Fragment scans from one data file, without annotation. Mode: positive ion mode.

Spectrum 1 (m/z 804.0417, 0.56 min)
{60.0119, 7} {68.0440, 6} {105.9235, 7} {155.1504, 6} {168.0648, 9} {169.0773, 6} {186.0760, 18} {204.0858, 100} {613.1940, 7}

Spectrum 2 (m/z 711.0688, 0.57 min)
{131.0634, 6} {177.0429, 30} {179.0395, 21} {195.1115, 6} {283.0490, 68} {285.0458, 100} {287.0436, 24} {336.0520, 25} {338.0487, 72} {340.0465, 26} {443.4742, 7}

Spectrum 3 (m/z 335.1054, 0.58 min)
{50.9430, 5} {55.9801, 6} {84.9566, 7} {91.0494, 7} {328.9900, 6} {335.1055, 100}

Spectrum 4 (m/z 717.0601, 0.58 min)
{103.9552, 91} {108.8838, 100} {198.8565, 92} {216.7629, 95}

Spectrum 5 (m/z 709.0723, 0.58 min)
{56.0619, 64} {111.8671, 75} {217.0714, 81} {377.3992, 86} {513.4036, 100}

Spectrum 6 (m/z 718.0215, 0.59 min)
{53.0310, 73} {121.0554, 69} {129.9660, 75} {256.1526, 75} {325.0181, 84} {398.9300, 84} {444.6736, 100}

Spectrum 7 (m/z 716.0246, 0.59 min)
{152.0068, 92} {171.0987, 98} {205.1420, 100} {240.1541, 92} {620.3447, 97}

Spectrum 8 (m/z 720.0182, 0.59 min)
{51.0644, 65} {83.8942, 100} {446.3502, 94} {591.3194, 100}

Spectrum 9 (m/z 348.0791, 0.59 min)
{80.9474, 3} {86.0963, 2} {104.1066, 14} {134.0175, 1} {153.9902, 1} {164.9296, 1} {169.9851, 7} {171.9805, 2} {176.0405, 2} {191.0402, 1} {198.9735, 4} {221.0178, 20} {280.0458, 2} {280.0909, 100} {311.9264, 2}

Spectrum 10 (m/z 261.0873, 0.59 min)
{62.9817, 6} {80.9476, 43} {82.9446, 54} {104.9919, 28} {105.1096, 6} {140.9034, 6} {142.9003, 4} {142.9476, 13} {160.0341, 11} {164.9293, 51} {200.8582, 5} {202.0073, 9} {215.0083, 5} {220.0182, 69} {220.0666, 5} {222.8878, 10} {224.8844, 9} {261.0866, 100}

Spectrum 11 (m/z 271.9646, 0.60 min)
{80.9474, 1} {134.0184, 2} {135.9767, 1} {136.0481, 3} {140.0675, 3} {140.9032, 1} {141.0713, 2} {153.9904, 2} {154.0466, 6} {154.0585, 3} {160.0337, 1} {161.0377, 1} {214.0055, 100} {271.9639, 36}

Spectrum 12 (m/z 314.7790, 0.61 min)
{54.0282, 17} {80.9478, 95} {81.9274, 22} {82.9449, 21} {118.0861, 49} {120.0029, 39} {121.0067, 29} {134.0188, 93} {135.0021, 37} {149.9934, 35} {150.0144, 25} {160.0348, 100} {177.0242, 20} {179.0293, 26} {184.0948, 26} {214.0052, 26} {223.7628, 26} {273.9619, 48}

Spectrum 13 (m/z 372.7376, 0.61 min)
{80.9476, 10} {90.9765, 18} {100.9166, 20} {120.0028, 17} {134.0187, 31} {154.0585, 11} {177.0237, 100} {205.1077, 10} {218.9184, 10} {271.9641, 20} {273.9612, 23} {327.0717, 15}

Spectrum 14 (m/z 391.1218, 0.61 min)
{57.0702, 2} {71.0855, 2} {80.9473, 2} {104.1066, 10} {120.0027, 6} {129.8539, 2} {149.0228, 14} {160.0341, 1} {167.0329, 3} {198.9738, 9} {206.8932, 2} {214.0056, 3} {221.0175, 15} {280.0909, 100} {281.9918, 9} {302.0738, 3} {363.7917, 2} {364.7315, 1}

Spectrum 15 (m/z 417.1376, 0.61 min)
{96.9217, 7} {104.1066, 13} {194.1413, 3} {198.9738, 16} {214.0037, 3} {221.0172, 13} {222.8670, 3} {229.0197, 3} {232.8959, 5} {280.0595, 4} {280.0909, 100} {281.0141, 6} {281.0948, 14} {281.9929, 4} {302.0710, 4} {302.8282, 3} {417.1339, 4}

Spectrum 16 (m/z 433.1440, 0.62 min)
{55.9392, 5} {69.9734, 5} {74.0866, 4} {104.1067, 23} {158.9644, 8} {160.0342, 10} {161.0366, 8} {176.0407, 6} {198.9732, 6} {221.0175, 14} {226.9507, 10} {228.9552, 10} {280.0911, 100} {375.0381, 31} {433.1406, 13}

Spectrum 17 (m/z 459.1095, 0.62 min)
{59.9627, 4} {104.1064, 12} {129.0741, 5} {166.0945, 6} {221.0178, 10} {280.0913, 100} {391.1202, 7}

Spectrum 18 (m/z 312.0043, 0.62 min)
{90.9765, 5} {106.9501, 13} {134.0184, 5} {135.0025, 18} {159.9674, 3} {160.0343, 3} {164.9296, 14} {174.9376, 4} {175.9408, 3} {176.0080, 74} {176.0288, 100} {176.0407, 41} {176.0647, 77} {185.9592, 10} {203.0516, 3} {214.0057, 4} {225.0333, 4} {244.0127, 3}

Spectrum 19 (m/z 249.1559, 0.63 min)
{83.9523, 1} {112.8953, 100} {118.0858, 59} {122.9239, 5} {133.9698, 1} {134.0186, 2} {136.0476, 2} {150.0143, 1} {180.9034, 35} {191.0401, 4} {249.1519, 2}

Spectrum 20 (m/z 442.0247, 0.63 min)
{166.9209, 2} {169.9850, 4} {241.3020, 2} {374.0355, 100} {396.0197, 2}

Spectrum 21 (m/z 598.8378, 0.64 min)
{142.1106, 43} {185.8494, 49} {242.9238, 100} {258.8988, 52} {345.0074, 59} {395.1535, 51} {435.4216, 48} {479.0900, 60} {525.5435, 55} {545.3619, 51}

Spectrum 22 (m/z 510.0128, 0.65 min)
{54.0572, 17} {70.0049, 21} {72.9969, 21} {81.9047, 21} {134.9928, 26} {248.1903, 26} {261.2071, 30} {268.3315, 23} {374.0342, 100} {382.1067, 34} {390.0097, 38}

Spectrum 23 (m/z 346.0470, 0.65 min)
{111.1442, 5} {129.0745, 5} {162.0247, 6} {180.9031, 8} {214.0049, 7} {243.0536, 6} {292.7957, 7} {328.0361, 6} {346.0457, 100}

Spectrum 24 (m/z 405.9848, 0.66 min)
{50.4287, 37} {61.3062, 35} {68.6290, 38} {76.4249, 36} {92.1354, 39} {98.2460, 41} {124.0045, 37} {215.0833, 41} {234.6928, 40} {302.6290, 41} {405.9826, 100}

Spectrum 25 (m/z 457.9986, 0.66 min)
{93.9420, 66} {359.7795, 66} {374.0336, 89} {390.0106, 100} {427.0378, 68}

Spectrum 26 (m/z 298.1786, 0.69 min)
{50.0746, 19} {95.0530, 19} {104.1067, 63} {110.0018, 20} {116.0699, 48} {169.1172, 23} {193.9640, 24} {229.9816, 23} {238.9888, 41} {239.1126, 22} {280.1573, 20} {298.1765, 100}

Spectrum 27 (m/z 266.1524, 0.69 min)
{50.9799, 5} {95.0337, 6} {123.0754, 8} {140.8450, 7} {198.8763, 6} {215.7700, 6} {266.1491, 100}

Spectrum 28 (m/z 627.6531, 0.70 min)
{52.9880, 6} {156.0043, 8} {230.0144, 9} {288.3318, 8} {341.3514, 100} {455.7172, 10}

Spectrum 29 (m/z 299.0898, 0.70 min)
{61.6837, 95} {69.5544, 88} {83.4042, 98} {85.8712, 84} {94.0234, 88} {107.8008, 100} {108.0209, 96} {143.6689, 94} {211.6779, 96}

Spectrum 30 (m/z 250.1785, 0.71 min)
{75.9557, 3} {81.9583, 3} {114.8926, 5} {126.9103, 3} {250.1767, 100}

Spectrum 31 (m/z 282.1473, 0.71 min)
{142.9476, 100} {157.1597, 11} {250.1771, 31}

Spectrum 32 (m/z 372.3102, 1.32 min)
{55.7103, 7} {65.7890, 8} {85.0280, 22} {117.1485, 8} {372.3087, 100}

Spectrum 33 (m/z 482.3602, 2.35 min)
{53.0687, 5} {104.1066, 100} {106.8468, 7} {225.0608, 9} {232.8756, 7} {482.3574, 77}

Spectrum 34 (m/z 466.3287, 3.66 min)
{78.0485, 28} {227.2273, 28} {233.2168, 31} {294.3152, 100} {297.6760, 33} {312.3244, 49} {313.7455, 37} {466.3246, 71}

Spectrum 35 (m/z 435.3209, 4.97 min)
{55.9787, 93} {116.9641, 100} {185.0664, 92} {194.8956, 97} {300.1436, 99}

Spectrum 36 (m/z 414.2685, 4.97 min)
{120.9655, 100} {201.0765, 9} {218.0650, 11} {218.9424, 20} {228.8838, 10} {403.3467, 11} {414.2681, 38}

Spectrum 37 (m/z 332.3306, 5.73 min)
{61.1408, 7} {71.9088, 8} {73.8357, 6} {100.2129, 7} {149.0593, 41} {332.3300, 100}

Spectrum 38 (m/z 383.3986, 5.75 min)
{51.4805, 58} {56.5528, 64} {111.5795, 89} {138.1122, 85} {141.2329, 86} {148.5231, 100} {152.3516, 89} {170.9269, 85} {204.6302, 90} {287.6497, 87}

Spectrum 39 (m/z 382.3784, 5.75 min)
{79.9467, 71} {127.0951, 84} {224.8108, 100} {243.2931, 82} {291.8560, 92}

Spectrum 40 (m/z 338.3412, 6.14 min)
{68.0155, 5} {72.8927, 4} {127.0550, 5} {131.8884, 4} {142.9475, 100} {150.8525, 5} {334.8419, 6} {338.3411, 25}

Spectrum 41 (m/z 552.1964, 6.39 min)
{74.8774, 20} {108.0812, 24} {223.0625, 34} {299.0594, 35} {344.8372, 26} {355.0687, 100} {359.0286, 30} {371.0972, 36} {415.8407, 23} {439.2622, 24} {541.2568, 28}

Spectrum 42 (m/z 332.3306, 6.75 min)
{80.0195, 7} {80.8796, 7} {149.0594, 40} {248.0701, 8} {259.1893, 10} {301.0553, 8} {332.3298, 100}

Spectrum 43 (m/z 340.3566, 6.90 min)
{54.9482, 15} {72.0114, 14} {77.0713, 15} {107.0490, 16} {225.0771, 17} {253.2694, 19} {340.3554, 100}

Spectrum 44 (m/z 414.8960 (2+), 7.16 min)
{58.9300, 3} {59.5842, 3} {74.8870, 4} {77.8772, 3} {91.2947, 4} {100.3895, 4} {107.5332, 3} {117.7361, 3} {120.9657, 100} {140.7497, 3} {141.7002, 4} {151.7674, 4} {157.9480, 4} {212.6240, 4} {218.9425, 16} {412.8653, 5} {663.8893, 5}

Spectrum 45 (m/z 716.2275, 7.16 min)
{74.9412, 21} {184.0731, 49} {223.0634, 31} {237.0793, 38} {347.3305, 27} {355.0690, 100} {359.0275, 65} {429.0865, 76} {501.7249, 28} {595.9969, 30}

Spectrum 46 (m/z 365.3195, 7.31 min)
{93.9569, 8} {157.1013, 18} {159.1167, 12} {299.9121, 9} {312.1136, 8} {365.3185, 100}

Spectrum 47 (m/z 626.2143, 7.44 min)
{51.0548, 21} {81.9704, 23} {152.9815, 24} {223.0620, 44} {285.0088, 25} {355.0672, 100} {359.0248, 37} {371.0959, 55} {419.0047, 27} {565.7154, 31} {575.2626, 30}

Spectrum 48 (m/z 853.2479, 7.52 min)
{66.9361, 25} {224.0647, 30} {304.9386, 27} {355.0663, 82} {356.0690, 84} {357.0653, 100} {358.0654, 46} {373.0980, 45} {403.3736, 32} {431.0844, 31} {432.0840, 41} {559.1850, 33} {576.5029, 63}

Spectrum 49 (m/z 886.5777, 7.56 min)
{71.0854, 21} {86.8950, 19} {159.9201, 19} {181.0424, 17} {192.1598, 15} {292.3345, 17} {302.1979, 18} {321.9489, 19} {513.7336, 19} {609.5204, 100} {743.2512, 22} {804.2730, 20}

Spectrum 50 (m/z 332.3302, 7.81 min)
{51.0575, 5} {63.0189, 5} {91.0543, 8} {106.9789, 6} {112.0659, 6} {141.8470, 6} {149.0591, 46} {282.2043, 6} {310.3208, 8} {332.3300, 100}

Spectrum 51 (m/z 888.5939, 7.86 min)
{71.0852, 23} {316.7981, 17} {611.5403, 100} {637.9239, 19}

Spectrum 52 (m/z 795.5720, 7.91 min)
{56.0597, 6} {91.0597, 6} {125.1390, 6} {184.0725, 100} {185.0779, 8} {340.2892, 15} {341.2948, 16} {795.5638, 10}

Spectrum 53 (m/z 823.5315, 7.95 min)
{92.9190, 17} {166.8803, 18} {189.0479, 17} {198.1742, 18} {441.9157, 27} {505.9745, 23} {542.4863, 47} {624.8474, 22} {666.4770, 74} {725.5493, 100}

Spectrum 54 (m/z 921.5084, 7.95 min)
{188.9509, 20} {342.2301, 19} {381.1027, 20} {666.4766, 66} {725.5557, 100}

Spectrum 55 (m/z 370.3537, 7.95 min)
{56.0585, 29} {112.0139, 29} {245.2637, 27} {248.8146, 30} {266.0704, 29} {370.3513, 100}

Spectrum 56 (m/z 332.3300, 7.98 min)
{58.0863, 6} {122.9407, 7} {149.0588, 31} {228.9956, 6} {306.2682, 7} {332.3299, 100}

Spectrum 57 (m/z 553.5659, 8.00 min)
{86.0103, 8} {112.1038, 7} {218.9733, 8} {271.8571, 8} {302.0521, 8} {340.3201, 12} {364.6967, 8} {491.2293, 9} {535.5503, 9} {553.5656, 100}

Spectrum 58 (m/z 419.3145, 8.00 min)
{57.0700, 60} {71.0854, 82} {85.1008, 70} {149.0227, 100} {185.9389, 32} {272.7337, 29}

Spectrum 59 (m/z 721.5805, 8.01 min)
{57.9509, 3} {74.9325, 4} {75.9475, 4} {184.0726, 100} {226.0391, 4} {303.3510, 5} {458.0670, 5} {620.6947, 5} {721.5802, 5}

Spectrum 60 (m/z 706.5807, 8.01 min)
{86.0960, 1} {184.0726, 100} {185.0762, 1} {186.0771, 1}

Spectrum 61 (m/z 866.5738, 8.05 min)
{192.2056, 14} {278.9869, 14} {313.2707, 28} {589.5145, 100}

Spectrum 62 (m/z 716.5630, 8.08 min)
{61.0099, 9} {61.9491, 8} {94.0449, 8} {115.9829, 11} {122.8400, 11} {168.0524, 11} {184.0723, 92} {226.9388, 10} {264.2677, 100} {354.0190, 11} {489.4709, 12} {506.4901, 18} {518.4897, 49} {536.5010, 29}

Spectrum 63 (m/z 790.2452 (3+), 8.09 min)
{184.0727, 100} {237.0783, 16} {271.2690, 6} {299.0604, 14} {322.3886, 6} {355.0680, 44} {359.0274, 10} {371.1006, 20} {429.0880, 24} {445.1209, 12} {555.3656, 6} {561.3484, 6} {625.7087, 6} {988.4828, 7} {1114.4401, 8} {1159.5565, 8} {1166.6136, 8} {2014.8627, 9}

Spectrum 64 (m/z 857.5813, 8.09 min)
{368.4364, 16} {369.1034, 15} {578.5195, 74} {579.5201, 52} {580.5261, 100}

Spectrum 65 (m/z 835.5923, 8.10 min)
{173.9534, 10} {184.0729, 100} {186.0773, 22} {200.9382, 11} {260.0396, 12} {317.1205, 12} {399.4907, 14} {433.9251, 14} {490.1116, 12} {613.8126, 12} {623.9794, 11} {654.1562, 15} {669.7806, 15}

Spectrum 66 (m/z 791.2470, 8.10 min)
{76.0796, 9} {85.9135, 9} {116.0923, 10} {120.0521, 10} {184.0728, 100} {185.0755, 16} {299.0618, 14} {355.0690, 23} {356.0702, 17} {430.0877, 14} {729.1851, 12}

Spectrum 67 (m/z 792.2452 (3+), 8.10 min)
{184.0724, 24} {231.5127, 8} {243.1033, 9} {248.8137, 8} {299.0615, 11} {320.7493, 10} {339.2871, 100} {355.0693, 15} {356.0703, 15} {373.0956, 12} {411.2673, 10} {678.3374, 14} {856.1161, 15} {1160.8950, 13} {2046.4188, 14}

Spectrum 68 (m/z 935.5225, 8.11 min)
{403.1580, 14} {556.6833, 16} {577.5182, 100} {732.1203, 18} {780.0263, 15} {794.0497, 17}

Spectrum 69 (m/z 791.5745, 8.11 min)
{99.0481, 7} {137.9451, 7} {160.9640, 8} {184.0726, 100} {185.0767, 15} {237.0776, 10} {355.0679, 9} {385.0556, 10}

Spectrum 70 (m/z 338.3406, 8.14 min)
{61.0892, 10} {125.1399, 14} {142.9474, 100} {150.1680, 13} {338.3406, 31}

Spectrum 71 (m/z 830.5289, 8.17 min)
{72.1026, 3} {80.0270, 4} {118.1361, 5} {184.0726, 100} {187.9602, 4} {510.7013, 5} {610.3081, 5} {732.5581, 23}

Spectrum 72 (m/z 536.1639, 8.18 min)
{73.0466, 4} {91.0571, 4} {98.0605, 3} {149.0443, 12} {167.0548, 16} {223.0627, 5} {239.0944, 6} {281.0498, 13} {297.0812, 5} {299.0603, 100} {344.9741, 8} {359.0255, 11} {379.9893, 3} {415.0347, 32} {503.1057, 18}

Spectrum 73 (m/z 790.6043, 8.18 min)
{66.9159, 4} {184.0727, 100} {246.9455, 6} {433.9918, 5} {718.7147, 6} {732.5430, 9}

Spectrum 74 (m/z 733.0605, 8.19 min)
{86.0961, 1} {184.0727, 100} {185.0762, 11}

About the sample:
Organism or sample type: Homo sapiens
Mass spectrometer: Thermo Q Exactive Orbitrap
Sample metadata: genotype: empty vector control; strain: CWR22res; material: prostate cancer cells; extract: butanol-methanol 1:1; condition: CWR22res_EV; chromatography: Reversed phase; Acquity CSH C18 (100 x 2.1mm, 1.7um)
Study: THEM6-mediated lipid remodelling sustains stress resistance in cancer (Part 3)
